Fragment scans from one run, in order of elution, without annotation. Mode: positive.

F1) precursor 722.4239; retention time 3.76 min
88.1133   8, 184.0729   3, 313.1497   2, 392.2928   2, 413.2643   29, 607.5626   4, 618.1981   3, 624.4650   3, 637.4010   4, 637.4236   4,
659.4388   4, 662.2034   3, 662.2559   3, 662.3833   3, 662.4085   5, 678.3993   2, 687.5246   4, 705.2452   7, 705.3594   3, 705.4077   2,
705.4786   3, 722.4294   100

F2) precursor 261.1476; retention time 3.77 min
54.9881   5, 98.9753   100, 99.9801   33, 140.0028   31, 141.0038   27, 149.0266   5, 158.9954   15, 159.0344   23, 159.9671   6, 159.9977   10,
160.0366   20, 200.0204   6, 200.0618   7, 201.0259   8, 201.0607   22, 220.0909   10, 226.1847   10

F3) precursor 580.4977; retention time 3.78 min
88.1139   8, 190.1625   4, 280.2404   2, 391.2823   3, 402.3401   3, 405.3736   2, 526.4681   5, 527.4700   10, 544.4836   10, 545.4614   16,
545.5002   4, 562.4957   55, 563.3787   3, 563.4395   2, 563.4491   4, 563.4977   5, 580.5015   100

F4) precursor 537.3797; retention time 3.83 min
88.1123   4, 111.0428   6, 129.0563   15, 147.0631   12, 239.2352   7, 385.2947   88, 403.3026   100, 477.1915   6, 484.4266   4, 501.4579   4,
504.0977   6, 519.3643   5, 519.3879   5, 519.4281   6, 520.4389   11, 537.3823   94

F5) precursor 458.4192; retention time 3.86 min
88.1128   100, 173.0425   5, 285.1641   5, 286.1729   5, 397.2868   5, 398.2975   65, 458.4219   73

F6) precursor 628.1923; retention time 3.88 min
207.0311   6, 223.0637   24, 266.9983   17, 281.0513   20, 297.0825   8, 341.0170   17, 355.0701   91, 371.1009   100, 429.0871   16, 445.1194   27,
593.1561   9, 611.1640   6, 628.1901   84

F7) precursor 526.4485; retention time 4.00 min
88.1133   35, 89.0597   2, 133.0849   4, 177.1170   2, 327.2024   7, 341.1823   6, 413.2733   6, 473.4395   8, 491.3734   3, 491.4464   14,
508.3608   2, 509.1876   3, 509.3865   6, 509.4317   4, 509.4671   6, 526.4459   100

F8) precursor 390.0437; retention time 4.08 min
88.1134   9, 129.0538   8, 149.0235   8, 242.1805   6, 281.2899   6, 307.1747   12, 311.2947   100, 329.8697   14, 329.9764   5, 330.3369   8,
341.2979   12, 341.3134   9, 348.9866   14, 349.0569   18, 349.3155   14, 355.0582   11, 355.2778   5, 355.3190   30, 372.3250   6, 373.2215   7,
373.3039   9, 373.3244   64

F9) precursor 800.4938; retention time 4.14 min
149.0240   11, 150.0275   5, 184.0724   17, 279.1611   5, 391.2864   24, 392.2867   35, 393.2904   24, 413.2721   7, 782.5650   100, 800.4912   81

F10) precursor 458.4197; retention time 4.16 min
88.1135   100, 398.2947   26, 441.3827   4, 458.4207   85

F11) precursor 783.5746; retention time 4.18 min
393.2981   100, 413.2656   46, 663.5583   10, 783.5692   81

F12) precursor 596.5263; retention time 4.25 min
263.2378   7, 279.2319   5, 515.4838   17, 525.4644   16, 543.4772   72, 561.4835   100, 579.4941   78

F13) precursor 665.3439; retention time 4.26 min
119.0860   14, 133.0649   14, 235.1455   8, 237.1623   20, 251.1406   2, 279.1209   7, 307.1163   7, 397.1837   2, 411.1809   10, 413.1989   4,
429.1789   2, 429.1998   3, 441.1898   4, 531.2628   2, 531.2769   3, 545.2310   3, 545.2437   1, 545.2622   5, 603.4353   10, 605.4366   2,
630.5469   4, 665.3475   100

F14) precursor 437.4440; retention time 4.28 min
88.1136   100, 113.1333   6, 149.0232   27, 150.0261   12, 242.2635   4, 317.1788   9, 336.2054   5, 350.3491   19, 377.2736   9, 392.2892   29,
419.3914   9, 420.3319   10, 437.4478   74

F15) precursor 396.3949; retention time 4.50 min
59.0631   100, 321.3133   4, 338.3469   6, 379.3599   11, 396.3941   84

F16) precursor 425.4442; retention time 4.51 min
88.0776   5, 88.1134   100, 102.1284   4, 425.4468   29

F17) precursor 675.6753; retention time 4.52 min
184.0741   54, 185.0775   17, 186.0746   6, 303.3063   7, 321.3267   8, 338.3421   82, 616.1763   100, 675.6677   39

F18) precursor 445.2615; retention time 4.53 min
164.9880   12, 179.0029   14, 247.0695   10, 311.2959   5, 312.2968   6, 410.3674   4, 427.2533   100, 427.3576   5, 428.3030   9, 428.3801   8

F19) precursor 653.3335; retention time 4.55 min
189.0303   1, 245.0969   2, 263.1491   1, 353.1805   3, 361.0945   2, 383.1838   3, 391.1024   4, 413.2743   1, 439.1497   1, 447.1714   13,
451.3721   2, 566.4434   4, 566.4717   2, 591.3346   1, 593.2805   1, 593.3802   2, 597.1458   1, 612.4117   1, 612.4449   1, 636.3967   1,
636.4970   1, 653.3362   100

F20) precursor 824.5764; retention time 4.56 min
184.0731   21, 806.5677   100, 824.5761   91

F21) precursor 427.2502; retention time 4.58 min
88.1132   6, 89.1168   1, 102.1255   1, 164.9858   12, 179.0023   20, 180.9795   3, 194.9937   1, 247.0623   9, 261.0815   5, 263.1042   1,
329.1465   2, 410.3992   3, 410.4201   1, 427.2516   100

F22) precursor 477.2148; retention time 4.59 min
213.1637   5, 215.1423   14, 223.0518   20, 243.1738   6, 271.2052   22, 279.1142   36, 305.0335   20, 335.1769   66, 361.0959   47, 417.1578   100,
477.2153   8

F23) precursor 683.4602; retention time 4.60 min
59.0634   4, 500.4411   6, 510.1986   3, 511.1850   5, 566.2478   4, 567.2562   8, 621.3175   3, 622.3136   13, 623.3149   68, 624.4346   10,
683.4697   100

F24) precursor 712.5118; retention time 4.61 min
88.1137   18, 89.1172   2, 184.0717   1, 621.3067   5, 643.2975   2, 644.2880   1, 653.4162   1, 694.3448   6, 694.3891   1, 712.5128   100

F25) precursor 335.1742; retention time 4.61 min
121.1064   5, 149.0216   26, 156.0958   4, 159.0732   5, 173.0948   4, 194.1374   4, 205.0876   6, 215.1364   4, 223.0414   4, 223.0794   4,
234.1618   3, 243.1777   12, 256.1842   11, 256.9642   9, 269.1960   6, 271.2045   42, 277.1371   12, 279.1073   3, 279.1210   10, 281.1310   12,
283.1434   21, 335.1776   100

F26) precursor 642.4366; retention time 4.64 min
512.1921   8, 513.1973   11, 568.2540   4, 569.2592   12, 625.3210   100, 625.4083   4

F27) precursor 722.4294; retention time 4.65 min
102.1283   54, 509.1833   6, 565.2460   4, 621.3082   78, 722.4244   100

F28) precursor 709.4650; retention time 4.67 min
88.1138   100, 89.1168   25, 707.1471   5

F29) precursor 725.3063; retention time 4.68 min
102.1290   9, 103.1319   5, 623.3123   6, 624.3168   13, 643.2890   100, 684.2370   10

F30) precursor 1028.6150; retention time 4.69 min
509.1817   5, 565.2468   8, 621.3094   100, 638.3362   34, 1028.6091   12

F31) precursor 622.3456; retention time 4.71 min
215.1433   6, 216.1472   5, 223.0523   19, 224.0559   11, 271.2067   11, 272.2100   14, 279.1152   18, 280.1186   15, 335.1781   16, 336.1815   21,
397.0602   6, 398.0645   6, 433.1537   5, 434.1582   7, 453.1231   21, 454.1269   32, 509.1855   44, 510.1882   100, 565.2477   15, 566.2506   80

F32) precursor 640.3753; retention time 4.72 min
336.1815   4, 454.1265   4, 455.1289   6, 510.1882   15, 511.1909   24, 566.2504   8, 567.2536   27, 622.3134   5, 623.3141   100

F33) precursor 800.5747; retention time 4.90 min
184.0735   13, 391.2843   2, 392.2871   5, 393.2945   2, 782.5648   41, 800.5749   100

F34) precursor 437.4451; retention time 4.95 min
88.1135   100, 149.0242   35, 150.0273   16, 275.1632   4, 350.3419   19, 391.2822   5, 392.2894   36, 419.3918   6, 420.3137   26, 437.4498   83

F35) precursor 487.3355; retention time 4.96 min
88.1162   11, 89.1149   8, 263.0840   7, 319.1336   5, 319.1481   29, 375.2076   75, 400.2630   4, 427.3760   6, 431.1738   6, 431.2734   46,
445.3952   8, 469.3663   12, 487.3340   100

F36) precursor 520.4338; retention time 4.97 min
88.1134   65, 102.1291   11, 502.3631   3, 503.2989   4, 520.4358   100

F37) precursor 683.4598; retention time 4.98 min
59.0632   5, 216.1588   1, 280.1196   1, 293.1973   1, 335.1732   1, 454.1164   1, 494.3769   1, 494.4692   1, 500.4658   1, 500.4881   1,
511.1747   1, 511.2017   2, 545.2595   1, 567.2385   2, 622.3228   1, 623.2766   2, 623.3141   19, 623.4277   4, 623.4633   1, 624.3271   1,
624.4879   9, 683.4603   100

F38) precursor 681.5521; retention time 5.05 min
453.1219   1, 468.4829   2, 498.4861   15, 509.1738   2, 509.1938   1, 565.2397   4, 621.3121   14, 622.4741   30, 681.5519   100

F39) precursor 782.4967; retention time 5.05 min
184.0746   5, 514.4590   8, 638.4510   23, 697.5262   65, 764.5634   16, 782.5048   100

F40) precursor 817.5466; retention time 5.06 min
163.1110   6, 219.1748   14, 364.1870   3, 470.2299   7, 503.2907   3, 526.2939   6, 576.2714   12, 632.3340   22, 688.3935   60, 697.5198   4,
713.4893   5, 744.4570   20, 757.5367   3, 800.5180   10, 817.5432   100

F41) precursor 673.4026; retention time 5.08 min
59.0615   16, 119.0877   23, 130.0607   12, 184.0695   39, 240.2348   8, 241.2399   24, 283.2202   48, 386.2903   10, 387.2945   41, 413.2650   11,
497.2752   12, 504.3678   23, 521.3961   12, 522.3714   24, 638.4720   39, 638.4985   26, 656.4542   100, 656.4895   13

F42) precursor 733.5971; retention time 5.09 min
184.0734   32, 282.2796   13, 675.5440   100, 716.5176   12, 733.5961   40

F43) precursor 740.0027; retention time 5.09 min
88.1130   11, 184.0703   5, 514.4365   4, 514.4614   16, 616.4135   7, 617.4073   6, 638.4481   17, 639.4373   7, 697.5217   100, 698.5310   14,
722.5073   16

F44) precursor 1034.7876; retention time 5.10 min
413.2426   5, 413.2666   37, 414.2720   50, 514.4684   18, 638.4387   11, 638.4718   5, 643.2875   59, 643.3067   12, 643.3299   11, 644.2969   100,
644.3466   14, 644.4003   6, 697.5250   35, 697.5522   7, 698.5455   9, 699.5456   5, 895.2183   5, 895.2560   16, 965.3147   9, 1003.9324   6,
1034.8007   39

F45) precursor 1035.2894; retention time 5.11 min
413.2589   14, 414.2775   16, 415.2846   15, 479.0845   24, 643.2794   8, 643.3029   25, 644.3051   58, 697.5223   52, 698.5062   10, 700.4885   10,
895.1895   9, 895.2176   51, 895.2463   100, 931.4502   11, 965.2801   22, 965.3187   66, 965.3353   22, 973.4536   9, 973.4776   11, 975.4470   11,
1004.3997   26, 1035.2831   12

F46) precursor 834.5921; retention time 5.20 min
184.0755   34, 236.2369   26, 264.2654   4, 264.2773   7, 462.4552   8, 474.4841   6, 492.4752   100, 510.4767   31, 540.4614   13, 540.4760   15,
651.5226   25, 664.4633   32, 723.5408   27, 730.5594   8, 757.4637   8, 774.4879   8, 775.5084   14, 776.5121   9, 776.5706   40, 816.5718   84,
816.6116   34, 817.5061   4

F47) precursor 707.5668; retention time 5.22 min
494.4859   2, 524.5002   14, 648.4940   27, 707.5645   100

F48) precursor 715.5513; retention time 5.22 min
184.0723   9, 185.0781   4, 518.5018   5, 524.5066   26, 540.4741   20, 541.4879   4, 648.4885   30, 649.4945   6, 664.4633   37, 665.4887   5,
698.5082   4, 706.5400   4, 707.5662   100, 708.5662   19, 715.5504   50

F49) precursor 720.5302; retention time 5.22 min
184.0723   7, 185.0789   1, 280.2594   1, 346.0139   1, 391.2819   1, 461.7867   2, 462.3045   1, 500.4832   6, 501.4915   1, 518.4903   7,
519.5006   1, 621.3042   1, 636.4021   1, 654.4167   1, 680.4351   3, 691.0002   4, 691.4949   2, 701.5414   1, 701.5629   1, 720.5336   100

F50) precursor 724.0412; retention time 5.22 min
540.4764   32, 541.4785   56, 664.4673   37, 665.4701   100, 724.0375   7

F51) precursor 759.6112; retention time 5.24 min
184.0733   24, 701.5583   100, 759.6108   20

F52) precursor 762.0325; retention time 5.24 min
184.0737   25, 219.1737   50, 220.1771   19, 540.4765   14, 541.4852   10, 633.3311   16, 664.4691   27, 665.4622   8, 688.3984   9, 689.3898   14,
701.5665   8, 702.4960   11, 703.5630   45, 704.5231   80, 704.5701   12, 723.5406   55, 724.5490   38, 731.5145   35, 732.0260   34, 732.5132   8,
745.4681   14, 762.0283   100

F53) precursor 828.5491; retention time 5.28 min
184.0731   16, 683.4479   3, 810.5978   39, 828.5560   100

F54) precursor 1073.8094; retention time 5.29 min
664.4620   10, 722.4393   4, 723.5415   100, 724.5446   16, 1073.8120   68

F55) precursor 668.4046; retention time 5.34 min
159.0810   8, 215.1421   6, 231.0773   4, 253.1217   10, 309.1915   5, 539.2596   12, 595.3169   20, 651.3787   100, 668.4030   20

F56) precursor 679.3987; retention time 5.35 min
59.0624   5, 184.0725   10, 185.0769   3, 186.0749   2, 621.3475   5, 679.3887   100

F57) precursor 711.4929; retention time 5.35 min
59.0637   7, 528.4758   12, 652.4691   20, 711.5023   100

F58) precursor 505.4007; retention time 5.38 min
59.0628   49, 115.0859   5, 392.2273   3, 422.2337   6, 470.3739   8, 505.3973   100

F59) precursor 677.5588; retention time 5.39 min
184.0726   31, 617.1833   2, 677.5547   100

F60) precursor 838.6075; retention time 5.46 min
184.0728   12, 753.5247   27, 780.5519   100, 820.6108   10, 838.6090   40

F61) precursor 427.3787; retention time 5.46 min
57.0751   5, 88.1148   4, 121.1028   8, 139.1111   30, 185.1160   100, 203.1287   5, 214.1637   5, 297.2398   19, 315.2527   14, 340.2373   6,
343.1941   10, 410.4118   25, 427.3825   63

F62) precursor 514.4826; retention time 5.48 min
88.1133   79, 100.1094   10, 123.0933   5, 413.2630   19, 454.3832   4, 479.4348   9, 497.4040   9, 514.4817   100

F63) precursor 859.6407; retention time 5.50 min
413.2653   100, 469.3272   24, 469.3690   12, 777.5200   5, 799.5239   4

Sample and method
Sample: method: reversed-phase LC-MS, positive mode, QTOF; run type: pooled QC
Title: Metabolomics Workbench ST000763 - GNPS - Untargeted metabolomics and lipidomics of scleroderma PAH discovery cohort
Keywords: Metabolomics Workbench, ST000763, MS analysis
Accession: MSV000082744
